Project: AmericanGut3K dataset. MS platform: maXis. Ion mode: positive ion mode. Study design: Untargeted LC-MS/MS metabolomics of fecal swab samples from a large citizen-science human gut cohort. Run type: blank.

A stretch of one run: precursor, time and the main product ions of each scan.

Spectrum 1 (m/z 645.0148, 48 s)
245.9990 [36%]  419.2753 [47%]  429.3857 [26%]  456.2716 [23%]  476.8471 [36%]  481.1272 [26%]  484.7820 [37%]  516.7567 [29%]  529.3483 [29%]  568.8054 [27%]  572.7515 [29%]  588.6522 [34%]  602.0311 [26%]  608.1276 [26%]  625.7900 [54%]  631.3455 [47%]  645.0173 [100%]

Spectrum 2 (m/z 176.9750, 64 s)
95.0185 [45%]  116.9743 [32%]  119.0489 [87%]  125.0029 [35%]  143.9815 [82%]  150.0161 [43%]  153.9500 [43%]  154.9393 [35%]  158.9293 [32%]  158.9675 [100%]

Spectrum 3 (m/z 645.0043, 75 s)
203.0516 [59%]  341.0811 [61%]  447.7465 [35%]  508.4175 [67%]  555.0099 [41%]  556.3864 [52%]  557.1533 [39%]  561.1552 [35%]  570.0024 [100%]  570.7606 [52%]  578.7716 [35%]  584.8830 [52%]  618.6434 [37%]  622.0366 [57%]  636.7051 [35%]  643.0230 [43%]

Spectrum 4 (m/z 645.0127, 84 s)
300.1879 [37%]  360.7540 [61%]  367.7931 [100%]  461.2430 [52%]  550.9272 [46%]  566.8787 [35%]  596.7695 [78%]  603.6368 [48%]  616.9242 [70%]  641.4943 [50%]  645.0126 [100%]

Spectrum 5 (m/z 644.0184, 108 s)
101.0337 [6%]  229.9079 [7%]  336.9310 [7%]  348.9940 [7%]  402.2614 [6%]  413.9891 [6%]  447.0030 [5%]  476.8254 [7%]  513.5332 [8%]  529.2988 [6%]  543.0633 [7%]  561.8682 [9%]  578.2830 [5%]  640.8937 [4%]  644.0129 [100%]

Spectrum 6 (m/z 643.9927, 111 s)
228.8984 [46%]  229.9253 [83%]  272.9991 [54%]  331.9609 [44%]  391.0278 [59%]  443.7742 [46%]  464.7527 [44%]  490.7560 [56%]  517.9980 [44%]  541.7949 [51%]  562.0701 [46%]  576.9238 [54%]  594.3024 [51%]  603.0010 [54%]  606.9661 [63%]  620.9694 [49%]  640.9938 [100%]  642.0047 [81%]

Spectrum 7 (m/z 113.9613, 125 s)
90.9472 [38%]  91.9498 [5%]  113.9636 [100%]

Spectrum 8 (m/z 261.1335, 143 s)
145.0193 [7%]  166.9853 [6%]  168.0348 [9%]  182.9416 [8%]  202.8755 [10%]  204.9827 [7%]  220.8596 [8%]  220.9253 [6%]  236.0043 [9%]  238.9292 [8%]  257.9350 [7%]  261.1324 [100%]

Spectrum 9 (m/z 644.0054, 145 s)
106.0258 [7%]  133.9751 [7%]  227.9579 [8%]  247.8986 [6%]  309.0930 [11%]  331.0432 [6%]  333.9001 [10%]  348.9494 [6%]  409.4462 [10%]  434.1729 [9%]  462.4244 [8%]  465.0646 [7%]  469.0400 [8%]  470.7092 [8%]  533.1005 [8%]  555.9232 [12%]  641.0004 [7%]  644.0078 [100%]

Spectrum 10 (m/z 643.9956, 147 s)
127.0004 [50%]  167.9370 [75%]  241.0997 [50%]  330.8817 [63%]  340.2221 [45%]  362.7942 [65%]  367.3517 [48%]  379.0067 [53%]  473.6599 [63%]  488.7706 [43%]  510.7327 [100%]  552.3812 [58%]  556.8652 [83%]  562.0098 [68%]  562.9147 [73%]  571.6812 [55%]  602.0305 [100%]  641.5342 [90%]

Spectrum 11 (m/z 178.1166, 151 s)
88.0768 [44%]  91.0500 [37%]  95.0168 [68%]  118.9201 [32%]  118.9696 [28%]  119.0468 [100%]  137.9627 [32%]  137.9875 [35%]  150.0076 [49%]  168.9869 [41%]  176.0458 [43%]

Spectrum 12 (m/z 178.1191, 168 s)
118.9184 [9%]  119.0517 [24%]  120.0506 [7%]  130.9997 [5%]  133.9687 [10%]  145.9825 [10%]  153.0432 [12%]  156.9731 [9%]  159.0029 [7%]  163.9628 [6%]  172.9469 [6%]  178.1227 [100%]

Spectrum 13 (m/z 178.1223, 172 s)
107.0473 [7%]  118.9218 [8%]  119.0495 [27%]  120.9673 [6%]  125.9672 [10%]  129.0542 [11%]  136.9333 [7%]  141.9564 [9%]  150.0120 [8%]  152.0154 [8%]  172.9549 [7%]  178.1243 [100%]

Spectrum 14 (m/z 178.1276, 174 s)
77.0049 [37%]  117.0709 [14%]  119.0491 [100%]  121.0993 [16%]  131.0021 [18%]  132.0047 [21%]  136.9233 [25%]  140.9541 [20%]  152.0031 [28%]  170.9621 [17%]

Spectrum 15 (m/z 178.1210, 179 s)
118.9268 [4%]  119.0521 [18%]  146.9619 [7%]  154.9393 [6%]  155.0650 [8%]  156.9641 [4%]  159.0092 [5%]  168.0422 [5%]  169.9336 [6%]  172.9487 [5%]  178.1230 [100%]

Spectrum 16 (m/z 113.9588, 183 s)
90.9472 [62%]  100.9420 [100%]

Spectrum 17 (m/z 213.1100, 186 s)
84.9560 [6%]  98.9521 [8%]  114.9405 [8%]  131.9236 [5%]  136.0872 [7%]  149.9371 [6%]  152.0122 [7%]  162.0034 [9%]  170.0756 [8%]  172.9547 [21%]  191.0291 [7%]  192.9681 [9%]  195.1196 [21%]  208.0470 [6%]  213.1086 [100%]

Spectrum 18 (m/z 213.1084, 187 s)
99.9703 [8%]  111.9665 [5%]  115.9690 [9%]  125.9858 [7%]  126.9895 [6%]  130.9958 [6%]  149.9380 [6%]  152.1396 [7%]  172.9592 [7%]  174.9331 [12%]  195.1286 [12%]  203.1118 [8%]  213.1090 [100%]

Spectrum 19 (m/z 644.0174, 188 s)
189.0118 [10%]  192.8883 [10%]  235.0643 [9%]  330.9184 [13%]  379.7461 [9%]  392.4496 [15%]  404.3441 [9%]  443.8473 [9%]  505.7053 [10%]  507.8142 [9%]  512.8443 [9%]  533.0068 [8%]  570.7357 [12%]  591.4122 [8%]  639.1868 [9%]  640.9999 [16%]  641.2625 [9%]  644.0200 [100%]

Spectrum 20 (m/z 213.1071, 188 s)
125.9873 [7%]  143.9919 [9%]  144.9600 [6%]  153.0847 [6%]  180.7943 [12%]  193.0823 [5%]  195.1429 [7%]  213.1101 [100%]

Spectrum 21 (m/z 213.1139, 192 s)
77.0050 [50%]  84.0422 [65%]  131.9286 [46%]  148.0737 [54%]  167.9333 [41%]  175.9793 [74%]  188.9797 [74%]  195.1226 [43%]  203.9798 [100%]

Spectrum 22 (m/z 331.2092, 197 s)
82.9461 [3%]  139.1151 [4%]  149.1292 [4%]  173.0179 [5%]  176.0083 [4%]  227.1997 [6%]  241.0136 [4%]  253.0981 [3%]  263.8692 [3%]  266.9283 [3%]  268.0357 [6%]  272.1653 [3%]  288.9420 [3%]  295.9419 [3%]  318.0110 [3%]  324.8031 [3%]  329.1833 [13%]  331.2068 [100%]

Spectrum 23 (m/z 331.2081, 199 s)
149.1321 [2%]  167.1055 [2%]  167.9821 [2%]  168.9728 [2%]  206.9974 [2%]  226.0822 [2%]  227.1971 [2%]  228.8777 [2%]  230.1011 [2%]  270.0991 [2%]  273.8770 [2%]  279.0902 [2%]  314.0278 [2%]  322.0988 [2%]  327.9923 [3%]  329.1447 [2%]  329.1932 [17%]  331.2095 [100%]

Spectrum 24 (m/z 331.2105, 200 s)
83.0187 [2%]  165.0714 [2%]  203.0055 [2%]  240.8861 [2%]  244.9231 [5%]  246.0628 [3%]  252.8302 [3%]  254.8990 [2%]  263.1083 [2%]  263.9557 [3%]  268.0948 [2%]  273.9745 [3%]  287.0170 [3%]  289.1376 [2%]  325.9827 [2%]  326.1162 [2%]  329.1942 [12%]  331.2092 [100%]

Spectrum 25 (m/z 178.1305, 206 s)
115.9560 [37%]  119.0464 [51%]  130.9999 [63%]  133.9518 [49%]  136.9313 [100%]  154.0656 [59%]  155.9753 [55%]  157.9486 [41%]  161.1294 [51%]

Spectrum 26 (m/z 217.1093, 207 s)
84.9603 [55%]  133.9232 [85%]  134.8847 [34%]  140.9966 [36%]  149.0139 [36%]  151.9344 [68%]  153.0919 [72%]  171.1382 [40%]  177.0191 [57%]  192.9740 [49%]  193.0160 [58%]  194.1127 [100%]  194.9409 [32%]  196.0281 [70%]  198.1577 [38%]  202.0084 [70%]  211.9460 [30%]

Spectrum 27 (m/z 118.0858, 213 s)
111.9684 [4%]  118.0863 [100%]

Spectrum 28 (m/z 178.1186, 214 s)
91.0527 [47%]  118.9206 [42%]  119.0514 [88%]  133.0350 [52%]  136.9288 [100%]  159.0162 [43%]

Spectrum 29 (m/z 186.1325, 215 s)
75.0278 [11%]  89.0420 [13%]  97.9916 [8%]  105.9516 [7%]  117.9839 [6%]  127.0923 [15%]  128.9511 [9%]  145.1039 [53%]  145.9438 [12%]  146.9640 [7%]  163.1138 [100%]  164.1177 [14%]  164.9676 [10%]  166.9797 [9%]  173.0000 [9%]  181.1218 [7%]  186.1289 [14%]

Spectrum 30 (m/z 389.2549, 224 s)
129.0328 [4%]  131.0861 [5%]  175.0400 [2%]  233.0466 [3%]  254.9138 [3%]  263.1447 [5%]  264.0060 [3%]  272.1077 [4%]  307.9806 [3%]  317.0024 [3%]  319.8938 [3%]  321.1702 [3%]  340.1949 [3%]  351.0530 [3%]  351.1176 [3%]  380.7581 [3%]  387.2376 [16%]  389.2503 [100%]

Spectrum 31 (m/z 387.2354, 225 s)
114.9170 [7%]  155.0421 [6%]  201.0224 [5%]  220.1027 [7%]  239.0570 [7%]  241.8428 [6%]  270.8899 [6%]  286.9077 [6%]  305.7328 [6%]  314.0491 [5%]  320.9663 [9%]  330.9796 [7%]  344.9589 [6%]  363.2492 [5%]  385.2484 [10%]  385.2821 [8%]  385.3473 [12%]  387.2354 [100%]

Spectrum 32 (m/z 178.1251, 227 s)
91.0361 [5%]  91.0573 [16%]  98.9848 [8%]  119.0495 [42%]  120.0555 [10%]  136.9323 [7%]  137.9657 [6%]  153.9939 [7%]  160.0556 [10%]  167.0255 [7%]  178.1227 [100%]

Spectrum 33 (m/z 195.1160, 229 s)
89.0661 [8%]  118.0771 [10%]  125.0346 [7%]  126.9639 [6%]  135.0443 [12%]  136.0279 [9%]  137.0337 [10%]  139.0529 [16%]  153.0249 [6%]  170.9556 [9%]  175.9581 [5%]  178.9926 [4%]  195.1154 [100%]

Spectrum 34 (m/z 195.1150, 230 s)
84.9612 [4%]  89.0606 [7%]  110.9772 [6%]  116.0078 [7%]  125.0384 [10%]  131.0558 [7%]  133.0883 [9%]  135.0476 [4%]  137.0380 [10%]  137.0935 [3%]  167.0848 [4%]  177.0271 [16%]  184.0960 [7%]  193.0427 [3%]  195.1146 [100%]

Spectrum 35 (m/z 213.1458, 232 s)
84.9608 [5%]  99.9859 [5%]  125.9850 [6%]  131.9273 [8%]  138.9650 [4%]  155.9738 [5%]  172.9547 [4%]  185.9288 [4%]  188.9287 [6%]  195.1260 [9%]  213.1456 [100%]

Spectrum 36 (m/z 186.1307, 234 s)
79.0202 [12%]  114.9498 [7%]  119.9495 [6%]  128.9391 [8%]  131.0031 [9%]  143.9939 [8%]  145.1047 [49%]  145.9299 [7%]  145.9456 [10%]  163.0117 [10%]  163.1140 [100%]  164.1179 [7%]  171.9534 [8%]  176.9479 [9%]  181.1043 [7%]  181.1253 [11%]  181.9603 [11%]  186.1336 [17%]

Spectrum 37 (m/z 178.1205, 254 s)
98.9881 [8%]  118.9161 [8%]  119.0500 [44%]  120.0537 [7%]  136.9293 [7%]  172.9501 [5%]  178.1222 [100%]

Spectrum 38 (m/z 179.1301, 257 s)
119.0511 [100%]  138.9690 [13%]  155.0335 [40%]  168.0960 [30%]

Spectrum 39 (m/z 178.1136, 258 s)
98.9747 [46%]  119.0473 [100%]  131.0016 [35%]

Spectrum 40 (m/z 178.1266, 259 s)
112.9908 [12%]  116.0047 [16%]  119.0506 [100%]  136.9292 [16%]  137.0918 [14%]  154.0142 [13%]  154.9451 [16%]

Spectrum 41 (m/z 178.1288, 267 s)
91.0534 [100%]  105.0014 [26%]  119.0478 [90%]  136.8961 [29%]  136.9341 [28%]  142.0009 [30%]  149.0122 [39%]  154.9953 [24%]  155.9666 [18%]  160.9617 [20%]  165.0598 [28%]  170.9712 [44%]

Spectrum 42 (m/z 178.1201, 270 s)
119.0468 [24%]  154.9405 [8%]  155.0025 [3%]  178.1215 [100%]

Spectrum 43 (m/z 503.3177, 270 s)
99.9876 [69%]  209.0560 [100%]  225.1171 [40%]  231.0089 [50%]  254.9415 [43%]  255.1453 [62%]  289.8355 [50%]  320.8823 [38%]  337.2051 [48%]  348.9317 [55%]  430.9607 [38%]  445.8320 [57%]  460.8434 [62%]  464.9648 [57%]  484.3593 [40%]  500.0643 [40%]

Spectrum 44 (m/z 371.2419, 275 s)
95.0823 [9%]  167.0325 [7%]  196.8659 [6%]  211.1322 [5%]  234.9182 [7%]  247.1350 [5%]  281.2496 [6%]  293.1844 [6%]  307.7378 [8%]  313.1673 [6%]  324.8737 [8%]  329.9994 [9%]  349.0018 [10%]  349.0453 [8%]  351.0171 [11%]  355.9496 [6%]  359.9764 [8%]  371.2386 [100%]

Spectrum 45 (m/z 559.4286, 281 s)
100.9448 [34%]  117.0897 [63%]  149.0153 [31%]  175.1314 [69%]  193.1487 [34%]  240.8350 [49%]  255.0627 [27%]  298.8212 [47%]  338.9741 [34%]  358.7774 [30%]  410.8319 [36%]  431.0239 [27%]  447.1436 [36%]  483.3475 [30%]  495.9695 [40%]  539.2169 [31%]  541.3984 [100%]  559.4360 [44%]

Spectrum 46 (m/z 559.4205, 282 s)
117.0922 [100%]  131.0697 [40%]  175.1360 [71%]  222.9240 [34%]  288.9035 [28%]  386.9124 [25%]  407.2980 [32%]  424.8225 [24%]  454.5068 [37%]  485.0032 [34%]  498.4412 [47%]  507.2608 [25%]  529.4940 [32%]  541.3549 [26%]  541.3990 [50%]  557.0159 [49%]

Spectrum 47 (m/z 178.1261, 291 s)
119.0508 [100%]  120.0452 [73%]  136.0887 [70%]  151.9545 [65%]  152.9897 [78%]  158.9654 [54%]  168.9674 [89%]  170.0691 [81%]

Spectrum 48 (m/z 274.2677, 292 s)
101.0027 [6%]  178.9363 [9%]  211.9259 [7%]  213.2364 [5%]  214.8791 [6%]  228.8042 [6%]  247.9947 [9%]  259.0745 [5%]  274.2715 [100%]

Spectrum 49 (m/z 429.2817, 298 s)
117.8910 [10%]  133.0989 [6%]  154.9305 [11%]  207.8975 [13%]  209.0107 [6%]  221.8803 [9%]  299.9192 [9%]  358.1778 [10%]  365.8216 [6%]  369.1393 [9%]  370.3514 [7%]  380.8380 [10%]  389.9175 [9%]  390.2484 [9%]  395.1967 [9%]  410.0761 [7%]  411.3047 [6%]  429.2849 [100%]

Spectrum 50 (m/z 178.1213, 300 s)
91.0519 [13%]  119.0504 [36%]  120.0592 [5%]  136.0786 [6%]  143.1046 [6%]  156.9358 [4%]  159.9648 [6%]  178.1252 [100%]

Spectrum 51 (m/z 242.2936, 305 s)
85.1017 [100%]  176.9443 [46%]  183.1749 [54%]  195.1374 [50%]  240.2364 [37%]

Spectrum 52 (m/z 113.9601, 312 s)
90.9475 [36%]  100.9427 [23%]  113.9635 [100%]

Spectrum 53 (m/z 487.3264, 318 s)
80.9477 [9%]  110.0726 [9%]  133.1018 [11%]  279.0775 [6%]  288.0700 [6%]  296.8503 [7%]  305.2182 [7%]  308.0378 [7%]  360.2016 [5%]  371.0833 [8%]  406.1641 [7%]  443.0958 [11%]  443.1988 [5%]  452.2115 [5%]  454.0878 [7%]  470.8929 [8%]  483.1223 [7%]  487.3194 [100%]

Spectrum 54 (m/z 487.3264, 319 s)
116.0597 [6%]  174.1248 [8%]  184.0515 [8%]  198.9061 [6%]  199.8895 [9%]  201.0270 [8%]  239.1013 [7%]  241.0636 [6%]  264.9474 [8%]  365.2150 [6%]  404.0130 [9%]  420.1798 [7%]  441.0305 [11%]  456.9586 [7%]  459.9129 [7%]  460.0512 [7%]  468.1159 [7%]  487.3230 [100%]

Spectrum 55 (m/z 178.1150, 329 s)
119.0511 [100%]  121.0494 [20%]  135.9253 [33%]  159.0033 [16%]  176.0817 [21%]

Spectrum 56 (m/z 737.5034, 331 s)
225.9629 [5%]  332.8297 [4%]  375.7694 [4%]  557.1693 [3%]  616.8503 [6%]  630.9735 [5%]  637.9227 [4%]  662.5784 [4%]  690.9705 [6%]  694.0688 [4%]  700.0028 [6%]  711.9886 [4%]  735.4940 [6%]  737.5092 [100%]

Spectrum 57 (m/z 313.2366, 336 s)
74.9314 [72%]  77.0037 [56%]  85.1045 [92%]  95.0819 [50%]  99.9865 [78%]  115.0521 [58%]  125.0964 [100%]  133.0654 [69%]  149.1308 [83%]  186.9329 [92%]  204.0330 [78%]  213.0255 [89%]  239.2300 [61%]  270.8088 [67%]  275.1073 [64%]

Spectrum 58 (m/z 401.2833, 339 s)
83.0918 [3%]  115.9588 [6%]  116.9596 [4%]  142.9421 [4%]  271.1602 [4%]  308.0826 [3%]  319.8263 [4%]  343.1653 [4%]  346.9929 [4%]  351.1562 [4%]  356.0031 [6%]  366.9990 [5%]  377.9909 [4%]  378.9904 [3%]  382.2267 [3%]  385.2307 [4%]  399.2895 [10%]  401.2884 [100%]

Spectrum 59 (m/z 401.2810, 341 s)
115.9575 [55%]  116.9605 [40%]  123.1139 [60%]  133.9663 [74%]  235.1595 [40%]  255.9743 [57%]  256.1404 [55%]  271.9351 [62%]  277.2448 [71%]  317.1437 [55%]  320.9325 [100%]  327.1965 [48%]  334.9370 [55%]  366.9977 [74%]  368.0131 [55%]  377.9945 [55%]  391.3183 [62%]  399.2440 [38%]

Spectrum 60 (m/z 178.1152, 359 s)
103.0381 [43%]  119.0480 [100%]  120.0522 [33%]  132.9792 [43%]  159.0125 [53%]  161.0930 [47%]  172.9461 [60%]

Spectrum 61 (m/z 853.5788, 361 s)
80.9451 [6%]  203.0789 [4%]  246.1243 [7%]  333.8800 [5%]  338.0451 [4%]  349.2583 [4%]  439.0894 [5%]  442.2424 [4%]  483.1540 [5%]  525.3090 [4%]  622.0564 [4%]  714.0081 [4%]  740.9771 [5%]  741.9416 [4%]  754.0149 [5%]  794.0400 [5%]  849.6145 [5%]  853.5894 [100%]

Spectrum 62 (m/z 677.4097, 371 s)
87.0442 [8%]  132.9944 [9%]  143.0930 [10%]  154.0000 [9%]  163.0290 [5%]  225.1095 [7%]  227.9409 [8%]  249.1157 [7%]  339.0262 [7%]  360.3832 [9%]  470.3352 [5%]  615.0107 [6%]  630.8943 [6%]  631.4039 [21%]  672.1357 [5%]  675.4422 [7%]  677.4016 [100%]

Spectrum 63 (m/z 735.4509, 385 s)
133.0909 [4%]  208.0478 [6%]  230.1257 [6%]  300.9357 [8%]  315.2039 [5%]  364.9731 [6%]  439.0774 [7%]  517.2897 [5%]  573.0209 [10%]  627.0224 [5%]  644.4547 [5%]  647.3915 [6%]  674.7434 [6%]  689.4463 [9%]  690.4360 [9%]  699.4672 [6%]  731.4568 [5%]  735.4509 [100%]

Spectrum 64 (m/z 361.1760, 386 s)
77.0030 [5%]  97.0652 [6%]  111.0107 [6%]  112.8541 [6%]  133.0073 [5%]  164.9313 [5%]  178.0601 [7%]  188.0818 [5%]  195.1155 [9%]  214.9462 [6%]  238.1856 [5%]  276.1023 [6%]  294.9064 [9%]  313.1686 [5%]  323.2180 [6%]  327.2256 [5%]  359.2661 [7%]  361.1796 [100%]

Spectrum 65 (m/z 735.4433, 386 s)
87.0449 [40%]  171.0733 [52%]  228.1601 [36%]  321.2381 [44%]  375.8830 [50%]  460.4626 [36%]  509.7283 [78%]  512.6510 [44%]  631.4078 [72%]  636.3200 [38%]  643.4259 [42%]  689.4318 [100%]  690.4473 [44%]  690.4807 [54%]  691.0380 [40%]  716.9558 [54%]  731.6510 [68%]  732.5191 [44%]

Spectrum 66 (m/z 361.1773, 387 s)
133.0271 [8%]  195.1176 [5%]  231.2132 [6%]  281.2327 [6%]  296.9946 [5%]  300.7845 [6%]  301.1412 [6%]  327.2807 [8%]  331.1779 [6%]  341.2384 [10%]  342.2597 [8%]  359.2032 [6%]  361.1786 [100%]

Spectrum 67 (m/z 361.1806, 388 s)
119.0843 [5%]  133.0293 [6%]  144.9552 [5%]  226.8704 [4%]  316.3627 [24%]  319.3126 [5%]  325.2620 [6%]  341.2929 [4%]  357.9761 [7%]  358.3455 [6%]  361.1774 [100%]

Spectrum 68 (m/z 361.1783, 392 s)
113.1331 [7%]  265.8261 [8%]  337.8918 [11%]  359.2075 [9%]  361.1731 [100%]

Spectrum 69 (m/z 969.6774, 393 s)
120.0762 [75%]  149.0140 [100%]  181.9464 [97%]  186.9595 [81%]  214.1886 [66%]  245.0991 [69%]  254.0486 [72%]  295.1614 [72%]  446.5313 [62%]  474.2891 [87%]  524.1598 [78%]  563.3879 [66%]  584.0983 [75%]  685.1342 [56%]  806.4828 [100%]  915.5359 [69%]  929.0857 [69%]  965.4882 [59%]

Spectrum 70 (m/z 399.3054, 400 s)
191.0171 [6%]  191.0754 [9%]  198.1487 [8%]  264.8908 [6%]  323.1618 [7%]  354.1103 [7%]  359.1458 [7%]  367.1345 [5%]  367.3393 [6%]  371.2260 [9%]  371.8216 [11%]  396.8512 [9%]  399.3062 [100%]

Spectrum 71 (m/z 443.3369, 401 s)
208.9398 [9%]  239.2338 [8%]  294.8109 [6%]  383.3436 [6%]  443.3334 [100%]

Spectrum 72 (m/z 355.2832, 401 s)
95.0153 [8%]  96.0895 [5%]  100.0617 [7%]  141.1629 [7%]  147.1129 [8%]  149.1369 [12%]  191.0283 [6%]  195.1250 [6%]  240.8569 [8%]  290.1700 [6%]  297.2369 [9%]  312.1095 [6%]  313.2951 [7%]  314.3561 [6%]  331.3083 [27%]  332.9835 [5%]  353.2888 [6%]  355.2802 [100%]

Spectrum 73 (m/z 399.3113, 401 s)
243.9408 [83%]  287.0270 [55%]  323.2527 [100%]  397.2511 [55%]

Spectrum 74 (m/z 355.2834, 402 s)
75.0270 [6%]  107.9652 [4%]  117.0720 [4%]  145.1174 [5%]  147.0800 [5%]  171.0746 [4%]  183.1991 [3%]  212.9754 [5%]  239.1062 [6%]  295.1506 [5%]  304.0160 [4%]  313.2937 [11%]  331.3038 [18%]  333.2958 [4%]  334.3013 [4%]  337.2649 [4%]  353.2891 [9%]  355.2808 [100%]
